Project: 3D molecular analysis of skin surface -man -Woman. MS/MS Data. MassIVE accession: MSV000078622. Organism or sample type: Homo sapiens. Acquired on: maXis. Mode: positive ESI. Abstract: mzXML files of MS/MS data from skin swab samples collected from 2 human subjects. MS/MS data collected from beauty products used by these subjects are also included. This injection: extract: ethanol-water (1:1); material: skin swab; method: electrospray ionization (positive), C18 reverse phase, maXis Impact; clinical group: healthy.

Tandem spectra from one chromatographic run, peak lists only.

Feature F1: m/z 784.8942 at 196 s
[122.035 64]
[181.074 52]
[227.035 49]
[284.108 43]
[295.229 40]
[341.101 43]
[360.157 61]
[397.229 51]
[409.227 54]
[420.095 44]
[437.082 48]
[450.081 43]
[460.124 61]
[477.064 41]
[479.166 49]
[501.205 100]
[543.188 45]
[643.137 40]
[644.146 44]
[691.241 44]
[707.104 41]
[717.241 45]
[717.363 99]
[730.114 53]
[749.107 56]
[754.476 63]
[767.468 52]
[781.177 60]

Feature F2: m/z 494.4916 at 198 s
[97.040 32]
[107.049 31]
[108.052 33]
[116.948 37]
[133.061 58]
[149.059 35]
[151.035 35]
[155.097 31]
[177.095 62]
[181.049 29]
[181.165 31]
[191.083 39]
[197.173 30]
[199.011 30]
[228.097 29]
[229.053 44]
[249.119 40]
[262.052 33]
[297.148 71]
[298.154 50]
[313.133 33]
[315.155 100]
[323.145 29]
[343.099 29]
[395.106 31]
[403.659 31]
[428.224 41]
[436.703 32]

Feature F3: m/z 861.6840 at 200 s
[155.062 44]
[179.073 53]
[191.038 41]
[205.051 47]
[205.091 49]
[289.069 42]
[293.098 43]
[321.119 42]
[329.102 42]
[335.143 41]
[339.210 42]
[341.158 47]
[365.131 42]
[369.191 40]
[384.235 54]
[482.161 41]
[486.145 40]
[549.162 100]
[549.212 51]
[585.079 40]
[595.274 41]
[646.348 61]
[674.242 42]
[679.357 44]
[710.369 44]
[820.423 56]
[843.778 64]
[853.214 46]

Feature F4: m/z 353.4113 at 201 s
[128.060 46]
[137.055 43]
[160.095 58]
[164.116 41]
[175.117 39]
[179.087 36]
[191.104 36]
[199.145 39]
[237.119 37]
[249.153 48]
[251.135 40]
[255.058 40]
[275.071 58]
[275.163 38]
[275.229 41]
[279.105 41]
[279.162 39]
[298.124 54]
[301.106 43]
[301.182 41]
[313.066 56]
[317.177 40]
[321.134 41]
[335.158 51]
[338.408 38]
[344.707 38]
[351.176 97]
[351.203 100]

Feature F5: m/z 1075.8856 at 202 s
[110.036 12]
[114.103 10]
[195.061 15]
[209.077 9]
[221.057 10]
[298.963 10]
[313.157 13]
[343.102 12]
[348.114 9]
[369.092 9]
[384.807 9]
[434.841 10]
[509.990 10]
[530.081 9]
[549.159 100]
[549.240 9]
[550.156 29]
[551.176 10]
[552.159 9]
[552.305 10]
[582.224 11]
[592.301 9]
[623.670 12]
[739.702 10]
[817.235 10]
[822.260 12]
[886.250 10]
[1007.449 9]

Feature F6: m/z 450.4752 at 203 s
[151.038 54]
[155.100 70]
[165.053 73]
[177.122 61]
[191.088 63]
[210.071 89]
[221.135 79]
[265.166 54]
[269.173 59]
[276.128 57]
[278.926 56]
[287.167 67]
[326.127 63]
[353.103 73]
[365.207 79]
[373.209 63]
[375.257 57]
[376.086 100]
[394.216 57]
[396.293 56]
[406.257 59]
[417.069 56]
[419.135 69]
[435.294 57]
[439.259 60]
[447.117 77]
[447.772 59]
[448.709 80]

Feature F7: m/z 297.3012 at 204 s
[107.046 27]
[109.992 28]
[120.958 23]
[131.047 24]
[131.115 23]
[141.077 26]
[143.062 22]
[147.042 22]
[151.036 25]
[159.085 31]
[160.083 23]
[167.106 25]
[173.090 23]
[181.872 23]
[189.069 29]
[194.073 32]
[203.056 27]
[207.065 25]
[211.072 25]
[223.073 41]
[236.078 22]
[237.092 44]
[249.074 22]
[261.125 23]
[279.138 100]
[280.136 38]
[294.814 23]
[295.094 25]

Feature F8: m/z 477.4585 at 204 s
[158.912 22]
[189.844 18]
[191.082 20]
[195.091 19]
[205.051 18]
[206.987 18]
[207.096 19]
[210.065 18]
[211.075 57]
[221.087 19]
[233.076 31]
[251.063 18]
[264.117 18]
[266.148 21]
[267.130 20]
[279.137 94]
[280.136 19]
[280.161 20]
[297.144 100]
[298.149 49]
[315.157 18]
[316.153 27]
[327.206 21]
[375.214 19]
[443.225 24]
[459.235 18]
[463.265 20]
[469.259 23]

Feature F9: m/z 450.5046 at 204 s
[102.071 71]
[133.085 45]
[157.088 47]
[161.182 49]
[186.096 45]
[199.120 50]
[204.069 45]
[221.139 97]
[233.081 45]
[243.149 52]
[249.106 50]
[265.163 48]
[266.171 45]
[267.153 100]
[273.193 43]
[350.192 49]
[369.111 43]
[375.212 45]
[386.131 46]
[396.177 62]
[406.249 48]
[415.252 44]
[429.898 53]
[430.223 59]
[435.169 50]
[435.534 48]
[447.768 67]
[448.367 49]

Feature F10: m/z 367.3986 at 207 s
[75.102 33]
[135.110 29]
[137.057 27]
[167.066 26]
[223.094 30]
[225.104 37]
[229.078 25]
[237.116 36]
[247.050 31]
[249.147 35]
[251.124 38]
[269.124 34]
[274.227 27]
[281.150 27]
[284.191 33]
[291.167 27]
[293.145 33]
[295.149 35]
[309.170 41]
[327.170 33]
[341.139 27]
[348.712 26]
[349.203 27]
[359.160 33]
[364.991 32]
[365.130 75]
[365.188 100]
[365.263 27]

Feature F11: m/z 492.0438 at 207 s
[96.117 33]
[133.085 40]
[172.061 34]
[172.121 43]
[193.093 39]
[201.042 34]
[216.950 47]
[254.156 37]
[267.123 34]
[276.151 42]
[298.169 34]
[301.134 40]
[306.145 36]
[311.013 37]
[315.157 34]
[317.709 39]
[324.710 39]
[347.209 34]
[359.081 34]
[386.221 41]
[437.280 40]
[471.274 38]
[481.304 42]
[483.282 69]
[483.773 67]
[484.288 42]
[489.314 37]
[489.816 100]

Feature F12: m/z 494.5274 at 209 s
[118.912 41]
[124.078 42]
[133.085 74]
[176.836 39]
[177.112 74]
[179.129 37]
[191.107 41]
[196.093 45]
[199.123 36]
[217.143 39]
[221.133 100]
[235.140 45]
[237.091 39]
[243.150 42]
[245.130 37]
[249.084 39]
[262.097 42]
[265.143 39]
[265.166 61]
[267.009 38]
[309.184 71]
[342.696 42]
[408.188 45]
[426.130 43]
[450.276 49]
[483.268 40]
[483.780 48]
[491.775 41]

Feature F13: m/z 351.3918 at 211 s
[105.076 39]
[165.053 44]
[179.065 36]
[203.164 48]
[215.011 44]
[216.159 38]
[235.096 100]
[236.090 36]
[247.216 39]
[275.117 40]
[277.096 52]
[279.059 39]
[289.224 41]
[293.135 36]
[294.145 44]
[302.084 55]
[309.083 42]
[310.081 46]
[318.902 51]
[321.872 38]
[329.135 44]
[333.205 39]
[335.307 47]
[349.076 37]
[349.126 63]
[349.165 90]
[349.189 80]
[349.883 47]

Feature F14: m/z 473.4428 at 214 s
[129.071 53]
[131.054 66]
[133.078 66]
[144.084 64]
[178.113 58]
[195.036 66]
[205.051 60]
[209.077 52]
[214.119 60]
[221.125 75]
[221.954 49]
[243.137 68]
[263.012 78]
[296.155 47]
[308.107 47]
[311.041 53]
[343.116 52]
[349.009 53]
[373.209 62]
[380.125 62]
[383.192 47]
[383.243 51]
[399.205 49]
[418.134 100]
[421.268 55]
[434.016 60]
[447.159 56]
[471.252 52]

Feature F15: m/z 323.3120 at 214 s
[113.060 74]
[117.027 74]
[153.018 63]
[159.122 74]
[173.153 80]
[183.100 64]
[190.072 53]
[199.167 73]
[207.096 63]
[207.136 56]
[213.046 60]
[229.162 73]
[230.124 73]
[245.168 59]
[262.126 59]
[265.101 54]
[267.283 73]
[278.132 54]
[287.150 49]
[288.203 51]
[305.118 57]
[306.200 64]
[307.259 71]
[308.198 69]
[314.165 56]
[321.123 63]
[321.161 100]
[321.294 86]

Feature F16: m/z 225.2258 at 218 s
[79.911 100]
[105.068 78]
[107.092 22]
[119.081 24]
[121.074 83]
[127.078 78]
[128.078 33]
[141.091 83]
[147.076 74]
[149.093 93]
[151.111 69]
[157.985 78]
[161.091 72]
[167.071 48]
[179.004 52]
[183.031 81]
[189.094 91]
[194.800 59]
[194.828 37]
[207.168 78]
[209.120 50]
[209.149 57]
[223.082 17]
[223.109 65]
[223.133 72]

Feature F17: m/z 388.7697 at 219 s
[95.059 47]
[133.088 100]
[142.095 59]
[146.091 59]
[148.047 52]
[155.095 55]
[160.988 55]
[177.106 46]
[179.068 49]
[213.118 52]
[221.139 45]
[222.129 49]
[235.084 70]
[249.096 51]
[265.159 47]
[287.181 52]
[311.126 47]
[319.151 52]
[323.184 49]
[337.080 48]
[343.112 57]
[352.217 51]
[354.218 51]
[371.134 48]
[371.236 45]
[373.248 55]
[381.224 47]
[385.654 59]

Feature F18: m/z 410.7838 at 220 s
[102.065 43]
[111.045 41]
[133.084 79]
[133.105 42]
[146.095 40]
[155.100 46]
[165.129 41]
[165.828 42]
[166.089 42]
[177.109 80]
[178.129 49]
[193.198 40]
[199.125 100]
[209.108 67]
[210.112 40]
[221.136 85]
[222.134 43]
[226.091 50]
[232.123 79]
[276.154 46]
[279.840 43]
[288.159 52]
[349.206 48]
[363.145 40]
[403.247 43]
[409.185 56]
[409.215 97]
[409.249 90]

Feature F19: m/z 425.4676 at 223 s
[121.063 23]
[124.086 23]
[133.082 41]
[146.093 16]
[155.100 17]
[168.103 17]
[177.112 32]
[188.102 72]
[197.990 19]
[199.123 28]
[207.045 16]
[210.111 18]
[221.136 100]
[228.807 17]
[234.147 16]
[273.154 17]
[276.158 16]
[289.076 18]
[301.846 17]
[302.119 20]
[309.190 16]
[349.419 21]
[385.116 16]
[410.262 16]
[420.901 20]
[423.241 66]
[423.269 17]

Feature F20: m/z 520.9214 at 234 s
[102.067 39]
[124.077 24]
[133.084 85]
[155.095 46]
[174.042 26]
[177.109 94]
[199.124 78]
[221.137 80]
[222.143 39]
[233.137 25]
[243.150 42]
[244.152 25]
[254.138 32]
[265.160 100]
[276.164 41]
[287.182 49]
[292.846 29]
[318.689 24]
[340.215 26]
[345.133 31]
[350.200 23]
[373.177 24]
[507.504 23]
[516.766 25]
[518.979 23]
[519.186 31]
[519.298 33]
[519.326 24]

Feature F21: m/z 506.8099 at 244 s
[133.083 43]
[146.091 52]
[155.100 31]
[165.096 30]
[170.103 28]
[177.111 100]
[190.115 33]
[199.123 59]
[208.116 31]
[212.137 31]
[221.141 29]
[243.147 37]
[263.134 47]
[265.163 70]
[279.841 40]
[285.840 30]
[294.840 31]
[302.149 35]
[306.154 51]
[308.194 28]
[309.184 30]
[350.351 32]
[353.215 31]
[361.175 28]
[371.211 33]
[439.119 33]
[493.020 30]
[504.780 30]

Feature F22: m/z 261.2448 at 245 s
[132.994 79]
[142.030 100]
[142.127 39]
[188.057 53]
[199.144 86]
[206.114 75]
[209.142 84]
[215.112 44]
[232.095 74]
[242.169 81]
[259.073 47]

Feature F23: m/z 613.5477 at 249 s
[121.073 44]
[144.074 43]
[152.088 49]
[161.053 47]
[167.073 100]
[174.025 60]
[179.082 64]
[181.064 43]
[209.079 41]
[213.844 56]
[237.050 48]
[249.186 43]
[250.126 41]
[266.142 43]
[298.078 43]
[339.129 58]
[355.118 59]
[369.082 43]
[376.138 42]
[425.138 48]
[497.323 46]
[508.205 42]
[518.148 42]
[559.389 52]
[598.795 58]
[603.777 43]
[610.351 43]
[611.333 73]

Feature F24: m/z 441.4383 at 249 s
[133.102 21]
[151.040 35]
[161.060 22]
[165.059 40]
[171.098 28]
[171.119 41]
[184.075 43]
[197.105 35]
[225.107 30]
[242.144 24]
[247.092 25]
[261.114 31]
[267.115 26]
[272.104 33]
[312.209 22]
[322.092 41]
[363.204 23]
[388.686 30]
[393.203 24]
[408.234 28]
[409.208 26]
[416.319 31]
[422.235 29]
[438.289 23]
[439.159 28]
[439.189 21]
[439.223 100]
[439.694 28]

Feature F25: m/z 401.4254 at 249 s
[119.042 76]
[121.071 67]
[125.089 79]
[137.052 90]
[150.141 76]
[151.037 55]
[159.029 85]
[184.032 69]
[184.938 60]
[217.837 72]
[227.225 86]
[243.096 81]
[253.213 67]
[288.080 91]
[303.090 100]
[309.123 76]
[311.124 64]
[313.071 79]
[315.064 60]
[331.107 71]
[347.174 69]
[355.164 85]
[362.211 83]
[363.211 79]
[381.257 69]
[383.198 59]
[396.667 81]
[399.203 62]

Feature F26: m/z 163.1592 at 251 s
[104.048 47]
[105.031 85]
[106.038 68]
[119.070 95]
[120.056 52]
[121.155 38]
[131.067 100]
[133.034 53]
[146.991 48]
[148.937 38]

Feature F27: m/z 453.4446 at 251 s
[133.079 17]
[145.043 20]
[155.064 18]
[155.087 17]
[173.064 18]
[177.985 20]
[186.101 18]
[202.106 24]
[203.915 19]
[224.740 21]
[235.210 22]
[254.107 16]
[258.094 17]
[265.136 24]
[293.162 15]
[335.180 30]
[335.244 17]
[349.196 27]
[356.061 17]
[361.057 23]
[374.886 17]
[378.280 24]
[401.138 19]
[419.195 16]
[420.255 32]
[449.137 19]
[451.265 100]
[451.341 24]

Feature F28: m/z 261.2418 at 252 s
[97.922 78]
[140.043 57]
[151.108 57]
[151.885 77]
[153.160 45]
[153.804 50]
[174.018 78]
[174.986 85]
[225.800 50]
[227.052 97]
[227.169 72]
[252.082 100]

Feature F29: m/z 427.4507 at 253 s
[100.926 27]
[150.071 26]
[167.050 22]
[168.072 31]
[169.082 23]
[197.919 23]
[207.110 33]
[243.106 34]
[263.108 25]
[274.048 22]
[285.036 23]
[292.172 22]
[305.169 22]
[339.407 30]
[340.684 26]
[351.194 31]
[352.231 23]
[358.269 27]
[363.125 25]
[368.109 31]
[377.263 23]
[391.163 25]
[399.137 26]
[413.214 100]
[413.285 25]
[425.211 45]
[425.287 41]
[425.374 23]

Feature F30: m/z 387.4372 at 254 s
[97.099 68]
[105.067 86]
[119.092 68]
[134.032 70]
[137.069 82]
[165.065 66]
[183.132 80]
[188.096 100]
[191.068 77]
[196.079 79]
[219.076 84]
[227.169 73]
[245.142 84]
[247.206 75]
[300.102 80]
[313.206 70]
[315.164 68]
[323.094 80]
[325.136 100]
[329.134 73]
[351.128 79]
[351.213 73]
[355.126 98]
[367.198 71]
[369.191 89]
[369.218 84]
[369.260 88]
[385.252 73]

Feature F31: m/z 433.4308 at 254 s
[124.041 55]
[135.077 54]
[207.067 47]
[208.074 48]
[209.045 54]
[216.940 66]
[227.126 96]
[228.124 71]
[236.118 72]
[261.102 47]
[263.154 74]
[298.120 47]
[312.200 55]
[319.150 100]
[321.119 54]
[334.167 60]
[335.190 98]
[342.221 49]
[371.132 67]
[381.702 66]
[391.151 64]
[393.161 47]
[413.212 54]
[414.001 48]
[414.215 99]
[416.284 49]
[431.197 51]
[431.250 53]

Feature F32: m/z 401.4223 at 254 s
[102.951 46]
[118.087 50]
[135.077 44]
[171.096 41]
[179.100 42]
[188.142 62]
[213.104 41]
[216.182 42]
[217.157 36]
[223.829 53]
[227.124 100]
[243.131 42]
[245.130 34]
[260.151 35]
[265.188 42]
[285.174 44]
[311.908 47]
[322.079 42]
[338.199 49]
[345.017 38]
[363.205 50]
[367.171 36]
[371.120 36]
[380.672 52]
[381.226 34]
[382.281 35]
[383.211 61]
[387.225 50]

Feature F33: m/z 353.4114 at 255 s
[111.899 20]
[115.083 27]
[151.035 31]
[151.070 27]
[168.036 25]
[197.125 21]
[236.142 26]
[243.165 25]
[261.105 25]
[263.086 21]
[274.134 21]
[279.185 24]
[291.159 29]
[292.080 25]
[296.120 23]
[306.238 16]
[306.997 30]
[315.196 19]
[317.064 20]
[319.257 30]
[327.126 27]
[334.280 18]
[335.183 19]
[336.185 20]
[337.146 22]
[350.062 33]
[351.214 100]
[351.250 24]

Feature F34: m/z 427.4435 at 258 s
[92.125 59]
[135.098 50]
[140.069 96]
[141.067 42]
[142.121 47]
[165.088 43]
[167.073 59]
[181.057 70]
[210.082 44]
[223.091 58]
[225.107 48]
[227.142 46]
[239.099 49]
[243.094 44]
[277.047 43]
[277.084 43]
[333.189 48]
[342.950 53]
[364.811 61]
[369.038 43]
[395.195 46]
[395.271 53]
[411.273 52]
[418.096 49]
[425.174 42]
[425.214 100]
[425.252 100]
[425.286 44]

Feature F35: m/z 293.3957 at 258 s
[91.051 48]
[113.056 40]
[114.961 44]
[120.086 52]
[121.067 46]
[139.110 35]
[149.093 43]
[160.133 100]
[163.146 51]
[177.092 42]
[181.078 38]
[193.159 38]
[199.145 38]
[205.116 42]
[219.132 37]
[235.198 40]
[239.139 49]
[246.093 37]
[248.092 55]
[254.060 48]
[258.165 43]
[273.183 64]
[275.203 43]
[277.170 45]
[277.217 48]
[282.165 59]
[291.129 54]
[291.153 43]

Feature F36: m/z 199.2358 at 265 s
[107.087 37]
[125.093 100]
[125.108 50]
[135.078 33]
[153.088 35]
[154.851 16]
[158.961 33]
[159.941 32]
[171.100 38]
[171.139 29]
[184.029 12]
[197.166 43]

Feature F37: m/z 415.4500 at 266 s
[125.093 32]
[135.078 36]
[135.979 37]
[171.102 53]
[172.103 39]
[181.046 61]
[189.105 35]
[190.059 33]
[191.061 34]
[198.924 49]
[201.014 33]
[227.124 100]
[245.143 43]
[251.196 32]
[284.866 33]
[308.129 34]
[310.112 43]
[315.129 34]
[322.304 31]
[335.096 31]
[355.192 41]
[379.241 39]
[389.018 37]
[397.244 71]
[398.192 33]
[398.233 41]
[401.227 39]
[413.216 31]

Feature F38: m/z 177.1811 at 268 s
[120.852 76]
[135.101 27]
[136.923 88]
[139.017 67]
[141.936 94]
[144.927 29]
[157.998 59]
[158.118 100]
[161.830 33]
[170.065 20]

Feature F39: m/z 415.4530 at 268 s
[118.090 96]
[123.047 72]
[125.070 81]
[138.031 81]
[147.117 65]
[150.128 74]
[151.070 74]
[165.091 84]
[167.073 65]
[171.800 72]
[181.058 63]
[191.066 74]
[193.088 100]
[220.180 82]
[229.144 82]
[235.122 89]
[243.106 67]
[263.083 74]
[267.104 77]
[293.136 67]
[309.156 70]
[312.147 65]
[328.070 86]
[359.132 72]
[365.172 65]
[398.120 75]
[408.203 88]
[413.154 70]

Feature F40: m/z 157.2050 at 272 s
[82.883 60]
[109.100 81]
[120.155 72]
[131.963 68]
[141.094 81]
[142.072 100]

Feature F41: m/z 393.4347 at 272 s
[117.082 76]
[119.080 100]
[125.059 78]
[137.126 71]
[164.060 62]
[167.033 72]
[167.107 76]
[174.064 95]
[181.098 76]
[183.115 59]
[184.088 91]
[193.121 84]
[196.088 55]
[197.185 91]
[203.102 76]
[225.102 60]
[255.045 83]
[260.177 86]
[264.117 66]
[269.144 69]
[312.225 66]
[338.097 66]
[351.124 64]
[357.216 62]
[359.208 69]
[362.088 78]
[384.194 86]
[391.214 71]

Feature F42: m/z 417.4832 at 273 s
[130.039 57]
[139.073 72]
[147.115 63]
[160.126 70]
[167.075 73]
[168.102 76]
[197.115 55]
[207.100 73]
[225.069 67]
[227.122 55]
[240.236 61]
[247.038 57]
[254.058 69]
[263.119 72]
[279.122 58]
[285.134 54]
[292.196 54]
[317.163 70]
[334.215 64]
[382.223 55]
[384.237 66]
[397.311 79]
[398.200 84]
[399.177 69]
[399.245 61]
[401.151 55]
[402.252 63]
[415.209 100]

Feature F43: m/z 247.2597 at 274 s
[104.035 80]
[117.893 58]
[140.889 42]
[149.086 71]
[176.937 88]
[202.102 76]
[207.106 76]
[216.136 64]
[217.079 100]
[226.165 73]
[227.086 91]
[227.110 85]
[228.092 54]
[245.118 54]

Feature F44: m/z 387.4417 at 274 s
[109.069 70]
[122.034 70]
[146.082 54]
[150.070 54]
[160.058 60]
[167.035 44]
[259.055 50]
[263.090 54]
[292.078 84]
[293.085 64]
[293.160 100]
[294.040 80]
[305.174 49]
[311.108 69]
[311.224 53]
[314.078 54]
[323.091 47]
[327.121 56]
[334.124 67]
[357.126 67]
[361.195 63]
[366.452 64]
[367.244 56]
[369.218 56]
[371.213 59]
[385.160 50]
[385.221 64]
[385.251 64]

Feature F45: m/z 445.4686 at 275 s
[119.084 54]
[133.079 46]
[149.091 50]
[155.103 40]
[163.076 37]
[175.140 34]
[200.077 37]
[213.113 35]
[221.197 48]
[239.131 53]
[247.123 37]
[259.150 65]
[263.107 39]
[271.159 36]
[289.154 43]
[291.161 34]
[324.111 47]
[327.225 35]
[343.172 49]
[362.122 36]
[387.266 40]
[388.202 48]
[393.126 42]
[411.282 39]
[427.248 57]
[430.248 43]
[443.154 42]
[443.275 100]

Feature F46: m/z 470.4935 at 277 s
[138.064 71]
[144.052 65]
[151.110 67]
[152.127 83]
[183.096 73]
[189.114 68]
[196.089 64]
[211.094 65]
[229.133 70]
[249.157 62]
[254.141 76]
[255.100 77]
[264.202 65]
[265.125 62]
[267.127 100]
[268.130 67]
[309.678 65]
[314.170 91]
[321.117 89]
[327.189 67]
[377.976 70]
[392.176 77]
[408.237 68]
[423.141 61]
[427.076 79]
[435.259 61]
[449.253 62]
[453.273 64]

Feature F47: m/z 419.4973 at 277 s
[182.053 49]
[191.070 54]
[195.006 51]
[209.121 52]
[213.116 71]
[223.134 59]
[263.016 58]
[279.179 62]
[309.164 51]
[313.165 66]
[321.159 58]
[325.959 57]
[339.090 51]
[341.163 51]
[361.207 58]
[363.222 58]
[372.883 58]
[380.918 100]
[381.226 67]
[385.116 56]
[399.158 52]
[399.242 66]
[401.258 59]
[403.288 57]
[405.203 65]
[412.191 51]
[417.161 52]
[417.229 70]

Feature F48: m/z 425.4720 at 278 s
[115.072 72]
[153.130 82]
[154.982 77]
[159.872 67]
[166.096 67]
[181.050 97]
[193.963 63]
[197.110 73]
[263.158 100]
[275.118 52]
[275.177 55]
[295.153 88]
[296.190 62]
[304.195 72]
[311.225 65]
[331.681 67]
[350.111 55]
[352.218 63]
[360.187 57]
[365.192 67]
[373.210 58]
[389.250 63]
[391.214 77]
[407.269 57]
[409.154 72]
[411.250 72]
[423.235 97]
[423.307 65]

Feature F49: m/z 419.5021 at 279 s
[91.055 69]
[111.077 61]
[113.095 61]
[117.082 66]
[131.046 78]
[132.112 61]
[156.888 63]
[181.082 69]
[195.097 67]
[202.173 100]
[203.148 63]
[206.065 75]
[209.147 66]
[219.770 77]
[227.127 89]
[263.094 86]
[281.194 70]
[290.102 70]
[329.110 61]
[345.173 73]
[383.290 72]
[385.244 64]
[393.383 73]
[399.238 91]
[400.240 66]
[403.251 64]
[411.666 83]
[417.214 78]

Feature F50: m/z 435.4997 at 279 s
[107.087 23]
[135.081 23]
[146.053 26]
[185.021 25]
[221.076 22]
[221.123 20]
[251.008 27]
[261.116 20]
[264.125 21]
[282.112 26]
[301.173 24]
[307.152 20]
[317.175 21]
[321.117 21]
[336.143 23]
[349.245 27]
[358.147 37]
[374.091 26]
[405.216 22]
[410.678 22]
[411.258 26]
[417.155 21]
[417.268 27]
[419.299 21]
[424.875 25]
[427.130 26]
[429.201 22]
[433.250 100]

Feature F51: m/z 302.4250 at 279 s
[95.086 21]
[97.024 12]
[102.910 18]
[115.027 21]
[136.975 20]
[137.054 23]
[143.103 17]
[153.071 14]
[155.104 23]
[170.071 32]
[181.064 12]
[187.067 10]
[213.082 9]
[213.111 21]
[236.122 25]
[236.232 29]
[237.034 14]
[247.258 29]
[249.236 18]
[254.246 18]
[256.864 12]
[264.235 14]
[266.247 100]
[267.249 43]
[267.297 20]
[273.099 23]
[281.094 17]
[292.129 18]
